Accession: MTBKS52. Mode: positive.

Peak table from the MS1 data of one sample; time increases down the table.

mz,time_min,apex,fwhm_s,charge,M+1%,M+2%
241.892,5.43,9.1e0,5,-,-,-
100.511,5.46,9.1e0,6,-,-,-
491.139,5.47,3.4e1,4,-,-,-
182.991,5.47,3.0e1,6,-,-,-
509.151,5.48,3.1e1,5,-,-,-
209.084,5.48,1.1e1,5,-,-,-
495.157,5.50,4.8e1,5,-,-,-
185.994,5.50,1.7e1,5,-,-,-
143.963,5.50,9.1e0,6,-,-,-
722.219,5.52,3.4e1,4,-,-,-
736.242,5.52,2.9e1,3,-,-,-
746.215,5.52,2.7e1,3,-,-,-
737.247,5.52,2.3e1,5,-,-,-
790.171,5.52,1.9e1,5,-,-,-
177.064,5.52,1.8e1,5,-,-,-
447.243,5.52,1.3e1,4,-,-,-
491.127,5.53,4.1e1,3,-,-,-
517.174,5.53,3.4e1,4,-,-,-
718.243,5.53,1.3e1,6,-,-,-
785.206,5.53,1.0e1,3,-,-,-
396.079,5.54,1.7e1,4,-,-,-
850.189,5.54,1.3e1,4,-,-,-
169.979,5.54,1.1e1,6,-,-,-
139.970,5.54,9.5e0,4,-,-,-
803.235,5.55,3.9e1,4,-,-,-
102.095,5.56,2.5e1,27,-,-,-
592.214,5.56,3.4e1,4,-,-,-
433.257,5.57,4.2e1,3,-,-,-
666.229,5.57,2.1e1,4,-,-,-
130.971,5.61,3.4e1,6,-,-,-
497.205,5.61,2.9e1,4,-,-,-
463.136,5.61,1.2e1,3,-,-,-
797.312,5.62,1.0e1,4,-,-,-
468.241,5.63,3.9e1,4,-,-,-
721.240,5.63,2.1e1,5,-,-,-
111.991,5.63,2.0e1,3,-,-,-
186.967,5.64,2.7e1,4,-,-,-
249.120,5.64,1.9e1,5,-,-,-
787.238,5.64,1.5e1,4,-,-,-
804.273,5.65,2.0e1,3,-,-,-
185.990,5.65,1.5e1,3,-,-,-
771.248,5.66,4.2e1,4,-,-,-
110.022,5.66,1.7e1,8,-,-,-
100.510,5.69,1.0e1,7,-,-,-
440.268,5.69,8.1e0,5,-,-,-
130.975,5.70,3.5e1,9,-,-,-
110.025,5.71,1.4e1,5,-,-,-
768.315,5.72,1.7e1,4,-,-,-
115.970,5.72,1.3e1,9,-,-,-
143.964,5.72,9.3e0,5,-,-,-
128.959,5.73,4.7e1,30,-,-,-
142.969,5.74,1.1e1,6,-,-,-
916.476,5.75,1.1e1,4,-,-,-
331.088,5.76,5.8e1,4,-,-,-
330.078,5.77,1.3e1,5,-,-,-
155.005,5.78,2.5e1,7,-,-,-
111.987,5.79,1.5e1,10,-,-,-
186.969,5.81,2.8e1,3,-,-,-
754.273,5.82,4.9e1,4,-,-,-
219.107,5.82,3.7e1,4,-,-,-
719.222,5.82,3.6e1,3,-,-,-
110.021,5.82,1.5e1,10,-,-,-
115.965,5.83,1.2e1,5,-,-,-
114.976,5.83,1.1e1,4,-,-,-
1478.393,5.84,1.1e1,4,-,-,-
121.034,5.88,3.3e1,5,-,-,-
775.230,5.88,3.0e1,3,-,-,-
111.023,5.89,4.7e1,44,-,-,-
982.744,5.90,1.5e1,4,-,-,-
201.015,5.91,1.9e1,9,-,-,-
515.253,5.91,1.8e1,3,-,-,-
143.970,5.93,8.1e0,5,-,-,-
821.265,5.94,1.2e1,3,-,-,-
687.214,5.96,3.9e1,3,-,-,-
745.204,5.96,2.7e1,4,-,-,-
1209.575,5.96,1.2e1,6,-,-,-
155.008,5.97,2.9e1,12,-,-,-
655.216,5.98,8.1e0,5,-,-,-
112.020,6.00,2.2e1,25,-,-,-
100.514,6.01,1.2e1,7,-,-,-
111.989,6.05,1.8e1,6,-,-,-
557.173,6.06,2.3e1,5,-,-,-
100.510,6.06,9.8e0,4,-,-,-
673.231,6.07,1.1e1,5,-,-,-
527.159,6.09,3.3e1,4,-,-,-
331.094,6.10,3.5e1,6,-,-,-
102.098,6.10,2.6e1,3,-,-,-
185.990,6.11,1.4e1,4,-,-,-
393.091,6.11,2.8e1,3,-,-,-
515.145,6.11,1.5e1,4,-,-,-
709.263,6.11,9.1e0,3,-,-,-
343.118,6.11,8.2e0,5,-,-,-
128.956,6.12,3.8e1,9,-,-,-
630.138,6.12,2.0e1,5,-,-,-
824.353,6.12,9.1e0,5,-,-,-
182.986,6.13,2.9e1,5,-,-,-
139.971,6.15,9.6e0,7,-,-,-
145.932,6.16,1.1e1,2,-,-,-
155.004,6.16,3.2e1,9,-,-,-
1704.714,6.16,1.2e1,6,-,-,-
